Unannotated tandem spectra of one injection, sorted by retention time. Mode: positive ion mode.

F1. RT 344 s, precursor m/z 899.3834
| 899.391 | 100 |
| 599.286 | 11 |
| 155.081 | 10 |
| 337.214 | 8 |
| 277.192 | 8 |
| 895.438 | 7 |
| 157.101 | 7 |
| 235.142 | 6 |
| 221.129 | 6 |
| 169.100 | 6 |
| 181.097 | 6 |
| 539.258 | 5 |
| 659.306 | 5 |
| 850.353 | 5 |
| 819.385 | 5 |
| 129.068 | 5 |
| 229.123 | 5 |
| 660.307 | 5 |

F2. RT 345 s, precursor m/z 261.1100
| 261.109 | 100 |
| 225.146 | 12 |
| 222.141 | 8 |
| 227.048 | 8 |
| 149.098 | 7 |
| 160.989 | 7 |
| 163.145 | 7 |
| 221.159 | 7 |
| 259.086 | 7 |
| 109.061 | 7 |
| 203.134 | 7 |
| 207.214 | 7 |
| 242.135 | 7 |
| 259.276 | 6 |
| 105.073 | 6 |
| 150.100 | 6 |
| 228.161 | 6 |
| 203.054 | 6 |

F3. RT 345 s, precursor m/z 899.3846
| 899.387 | 100 |
| 277.196 | 7 |
| 95.085 | 6 |
| 181.100 | 6 |
| 185.128 | 5 |
| 131.083 | 5 |
| 209.127 | 5 |
| 337.221 | 5 |
| 896.443 | 5 |
| 207.115 | 5 |
| 179.087 | 5 |
| 850.335 | 5 |
| 825.465 | 5 |
| 546.756 | 4 |
| 157.102 | 4 |
| 458.262 | 4 |
| 897.529 | 4 |
| 860.688 | 4 |

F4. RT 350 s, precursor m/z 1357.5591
| 1357.567 | 100 |
| 1297.540 | 20 |
| 1177.504 | 16 |
| 1238.526 | 15 |
| 1298.541 | 10 |
| 1237.543 | 9 |
| 1178.507 | 9 |
| 1299.553 | 8 |
| 1353.617 | 7 |
| 1355.622 | 7 |
| 131.083 | 6 |
| 1239.547 | 6 |
| 1354.628 | 6 |
| 1117.484 | 6 |
| 1119.479 | 6 |
| 1179.507 | 5 |
| 1118.510 | 5 |
| 697.331 | 5 |

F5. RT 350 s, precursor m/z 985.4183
| 985.424 | 100 |
| 304.210 | 15 |
| 625.294 | 12 |
| 303.209 | 12 |
| 117.068 | 10 |
| 685.324 | 10 |
| 181.102 | 10 |
| 865.386 | 10 |
| 805.345 | 9 |
| 195.119 | 9 |
| 866.374 | 9 |
| 661.405 | 8 |
| 565.275 | 8 |
| 105.067 | 8 |
| 745.338 | 8 |
| 746.340 | 7 |
| 144.100 | 7 |
| 424.247 | 7 |

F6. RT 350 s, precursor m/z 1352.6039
| 1352.613 | 100 |
| 1237.540 | 61 |
| 1297.569 | 34 |
| 1177.500 | 32 |
| 1298.550 | 30 |
| 1297.542 | 28 |
| 1238.527 | 26 |
| 207.117 | 24 |
| 381.228 | 23 |
| 223.145 | 22 |
| 735.362 | 19 |
| 196.128 | 19 |
| 1117.494 | 18 |
| 175.112 | 18 |
| 1058.466 | 17 |
| 231.113 | 17 |
| 615.336 | 17 |
| 1178.510 | 17 |

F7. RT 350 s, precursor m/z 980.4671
| 980.473 | 100 |
| 903.422 | 43 |
| 119.085 | 40 |
| 181.100 | 40 |
| 904.431 | 40 |
| 133.104 | 26 |
| 209.125 | 25 |
| 222.139 | 25 |
| 303.208 | 25 |
| 483.306 | 25 |
| 565.284 | 25 |
| 191.083 | 24 |
| 625.301 | 24 |
| 363.232 | 24 |
| 117.069 | 23 |
| 141.072 | 23 |
| 685.319 | 23 |
| 236.157 | 22 |

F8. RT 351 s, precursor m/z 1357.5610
| 1357.575 | 100 |
| 1298.557 | 54 |
| 1237.514 | 36 |
| 1297.545 | 33 |
| 1117.489 | 16 |
| 1178.519 | 16 |
| 1177.505 | 16 |
| 1238.529 | 16 |
| 1057.461 | 14 |
| 1299.553 | 12 |
| 735.375 | 11 |
| 1354.637 | 10 |
| 1353.586 | 10 |
| 1058.465 | 10 |
| 1239.568 | 9 |
| 938.481 | 9 |
| 219.113 | 9 |
| 555.321 | 9 |

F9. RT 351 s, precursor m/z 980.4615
| 980.466 | 100 |
| 903.421 | 48 |
| 219.116 | 37 |
| 303.208 | 32 |
| 129.070 | 31 |
| 423.255 | 30 |
| 221.132 | 30 |
| 904.419 | 27 |
| 505.257 | 26 |
| 145.098 | 25 |
| 91.052 | 21 |
| 193.099 | 21 |
| 206.112 | 21 |
| 483.276 | 20 |
| 119.084 | 19 |
| 746.346 | 19 |
| 205.096 | 19 |
| 363.236 | 17 |

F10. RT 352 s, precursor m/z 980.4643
| 980.467 | 100 |
| 903.425 | 63 |
| 905.424 | 36 |
| 225.167 | 32 |
| 904.423 | 31 |
| 155.083 | 27 |
| 157.099 | 26 |
| 484.290 | 26 |
| 642.374 | 26 |
| 145.101 | 25 |
| 181.096 | 25 |
| 209.139 | 25 |
| 97.069 | 25 |
| 223.145 | 25 |
| 129.065 | 23 |
| 247.151 | 23 |
| 423.249 | 23 |
| 565.274 | 23 |

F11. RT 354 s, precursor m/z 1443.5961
| 1443.601 | 100 |
| 1263.555 | 23 |
| 1384.591 | 21 |
| 1383.570 | 18 |
| 1324.586 | 18 |
| 1325.569 | 13 |
| 1203.521 | 13 |
| 1385.593 | 13 |
| 521.312 | 12 |
| 1386.594 | 12 |
| 1323.572 | 11 |
| 1266.562 | 10 |
| 487.970 | 10 |
| 641.352 | 9 |
| 1325.626 | 9 |
| 1326.557 | 9 |
| 642.350 | 9 |
| 821.424 | 9 |

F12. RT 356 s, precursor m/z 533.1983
| 362.127 | 100 |
| 503.138 | 19 |
| 105.033 | 15 |
| 363.129 | 12 |
| 163.074 | 11 |
| 504.140 | 4 |
| 505.139 | 3 |
| 399.110 | 3 |
| 531.364 | 3 |
| 106.036 | 2 |
| 521.149 | 2 |

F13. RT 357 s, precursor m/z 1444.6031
| 1444.608 | 100 |
| 1383.588 | 48 |
| 1324.565 | 21 |
| 1384.578 | 20 |
| 1323.567 | 18 |
| 1263.548 | 15 |
| 219.113 | 14 |
| 157.103 | 14 |
| 1385.592 | 13 |
| 232.143 | 13 |
| 1143.484 | 13 |
| 1264.552 | 10 |
| 761.401 | 9 |
| 248.158 | 9 |
| 1083.478 | 9 |
| 1326.544 | 8 |
| 289.162 | 8 |
| 365.227 | 8 |

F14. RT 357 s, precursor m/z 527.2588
| 365.133 | 100 |
| 366.142 | 24 |
| 125.095 | 18 |
| 341.197 | 17 |
| 525.323 | 16 |
| 455.357 | 12 |
| 481.325 | 12 |
| 165.119 | 11 |
| 144.092 | 10 |
| 195.124 | 10 |
| 267.104 | 10 |
| 315.164 | 10 |
| 277.219 | 9 |
| 321.194 | 9 |
| 182.132 | 9 |
| 199.133 | 9 |
| 213.167 | 9 |
| 525.234 | 9 |

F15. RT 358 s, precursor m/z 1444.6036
| 1444.605 | 100 |
| 1383.575 | 50 |
| 1384.578 | 34 |
| 1324.563 | 24 |
| 1323.558 | 21 |
| 1385.586 | 13 |
| 221.137 | 12 |
| 1143.493 | 12 |
| 1203.509 | 12 |
| 1264.562 | 11 |
| 1023.444 | 11 |
| 1263.537 | 10 |
| 179.084 | 9 |
| 337.101 | 9 |
| 1386.595 | 9 |
| 131.085 | 9 |
| 299.173 | 9 |
| 398.228 | 9 |

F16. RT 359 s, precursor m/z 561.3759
| 561.375 | 100 |
| 552.863 | 16 |
| 277.210 | 14 |
| 337.102 | 14 |
| 559.322 | 13 |
| 531.352 | 13 |
| 345.193 | 10 |
| 121.061 | 10 |
| 227.129 | 10 |
| 553.865 | 10 |
| 135.082 | 9 |
| 245.142 | 9 |
| 233.187 | 9 |
| 507.357 | 9 |
| 278.221 | 8 |
| 509.429 | 8 |
| 210.132 | 7 |
| 125.089 | 7 |

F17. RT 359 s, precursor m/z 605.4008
| 365.132 | 100 |
| 605.405 | 30 |
| 261.107 | 27 |
| 366.136 | 27 |
| 337.105 | 26 |
| 603.405 | 22 |
| 603.369 | 16 |
| 262.109 | 15 |
| 227.160 | 14 |
| 367.145 | 14 |
| 155.103 | 13 |
| 289.132 | 13 |
| 454.238 | 11 |
| 190.116 | 11 |
| 211.148 | 10 |
| 309.141 | 10 |
| 597.392 | 10 |
| 602.362 | 10 |

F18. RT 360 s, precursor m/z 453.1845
| 453.185 | 100 |
| 149.058 | 7 |
| 165.083 | 7 |
| 295.073 | 6 |
| 133.085 | 5 |
| 283.175 | 5 |
| 233.185 | 4 |
| 309.183 | 4 |
| 315.169 | 4 |
| 437.273 | 4 |
| 199.121 | 4 |
| 209.036 | 4 |
| 243.147 | 4 |
| 277.213 | 4 |
| 171.102 | 3 |
| 155.098 | 3 |
| 389.212 | 3 |
| 127.071 | 3 |

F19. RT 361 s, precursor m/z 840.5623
| 840.564 | 100 |
| 233.187 | 7 |
| 305.173 | 6 |
| 121.064 | 6 |
| 321.240 | 5 |
| 774.474 | 5 |
| 147.081 | 5 |
| 479.269 | 4 |
| 358.679 | 4 |
| 171.120 | 3 |
| 837.481 | 3 |
| 111.076 | 3 |
| 191.110 | 3 |
| 243.138 | 3 |
| 823.532 | 3 |
| 824.543 | 3 |
| 127.109 | 3 |
| 149.062 | 3 |

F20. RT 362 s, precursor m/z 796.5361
| 796.541 | 100 |
| 779.508 | 13 |
| 233.190 | 8 |
| 133.087 | 6 |
| 147.078 | 5 |
| 223.142 | 5 |
| 121.060 | 5 |
| 105.068 | 5 |
| 793.413 | 5 |
| 177.121 | 4 |
| 780.517 | 4 |
| 365.138 | 4 |
| 378.203 | 4 |
| 285.103 | 3 |
| 441.273 | 3 |
| 89.058 | 3 |
| 218.171 | 3 |
| 627.331 | 3 |

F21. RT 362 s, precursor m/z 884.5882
| 884.587 | 100 |
| 93.072 | 11 |
| 557.547 | 8 |
| 135.087 | 8 |
| 185.008 | 8 |
| 516.522 | 8 |
| 559.441 | 8 |
| 817.317 | 8 |
| 831.273 | 8 |
| 123.120 | 7 |
| 227.139 | 7 |
| 251.114 | 7 |
| 457.256 | 7 |
| 574.304 | 7 |
| 131.068 | 7 |
| 205.125 | 7 |
| 373.214 | 7 |
| 582.744 | 7 |

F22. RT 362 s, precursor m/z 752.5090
| 752.518 | 100 |
| 735.482 | 8 |
| 147.080 | 6 |
| 736.491 | 5 |
| 233.190 | 5 |
| 484.243 | 5 |
| 664.778 | 5 |
| 121.066 | 5 |
| 424.217 | 5 |
| 365.135 | 4 |
| 181.101 | 4 |
| 155.115 | 4 |
| 540.752 | 4 |
| 364.200 | 3 |
| 227.135 | 3 |
| 263.203 | 3 |
| 99.044 | 3 |
| 523.754 | 3 |

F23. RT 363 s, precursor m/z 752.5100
| 752.514 | 100 |
| 163.075 | 31 |
| 411.138 | 16 |
| 733.406 | 16 |
| 735.483 | 14 |
| 736.496 | 14 |
| 459.231 | 13 |
| 105.034 | 13 |
| 496.527 | 13 |
| 436.716 | 11 |
| 485.237 | 11 |
| 544.754 | 11 |
| 175.107 | 11 |
| 194.104 | 11 |
| 377.112 | 11 |
| 581.205 | 11 |
| 173.100 | 10 |
| 177.126 | 10 |

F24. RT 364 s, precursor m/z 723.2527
| 381.110 | 100 |
| 382.113 | 30 |
| 383.110 | 13 |
| 384.108 | 3 |
| 379.147 | 3 |
| 163.075 | 2 |
| 227.124 | 2 |
| 382.192 | 2 |

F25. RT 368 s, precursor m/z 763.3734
| 421.231 | 100 |
| 422.234 | 32 |
| 435.085 | 13 |
| 321.141 | 11 |
| 365.135 | 9 |
| 436.090 | 8 |
| 437.084 | 8 |
| 423.236 | 7 |
| 221.052 | 7 |
| 105.033 | 6 |
| 400.253 | 5 |
| 427.110 | 5 |
| 163.074 | 5 |
| 760.231 | 5 |
| 215.020 | 5 |
| 366.139 | 5 |
| 460.100 | 4 |
| 761.220 | 4 |

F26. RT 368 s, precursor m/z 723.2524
| 381.109 | 100 |
| 382.112 | 21 |
| 383.108 | 10 |

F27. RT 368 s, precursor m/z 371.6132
| 370.111 | 100 |
| 163.074 | 89 |
| 105.034 | 72 |
| 164.074 | 20 |
| 149.057 | 16 |
| 309.095 | 15 |
| 310.091 | 14 |
| 313.058 | 14 |
| 311.088 | 14 |
| 223.003 | 13 |
| 358.054 | 9 |
| 104.954 | 9 |
| 160.976 | 9 |
| 182.970 | 9 |
| 301.050 | 9 |
| 369.120 | 9 |
| 203.111 | 8 |
| 229.024 | 8 |

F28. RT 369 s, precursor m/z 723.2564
| 381.110 | 100 |
| 382.111 | 20 |
| 383.111 | 11 |
| 167.087 | 3 |

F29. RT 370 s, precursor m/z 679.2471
| 365.135 | 100 |
| 337.103 | 40 |
| 366.138 | 27 |
| 338.107 | 12 |
| 367.141 | 4 |
| 319.200 | 2 |

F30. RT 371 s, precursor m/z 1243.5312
| 1243.537 | 100 |
| 1003.444 | 21 |
| 1124.499 | 16 |
| 1184.528 | 16 |
| 883.421 | 15 |
| 1183.508 | 15 |
| 1123.485 | 14 |
| 823.388 | 14 |
| 1064.475 | 12 |
| 285.157 | 11 |
| 1063.470 | 11 |
| 129.069 | 11 |
| 483.291 | 11 |
| 763.360 | 11 |
| 884.412 | 11 |
| 1004.445 | 11 |
| 167.083 | 10 |
| 193.100 | 10 |

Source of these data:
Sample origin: Homo sapiens
Acquired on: maXis
Material: skin swab
Dataset: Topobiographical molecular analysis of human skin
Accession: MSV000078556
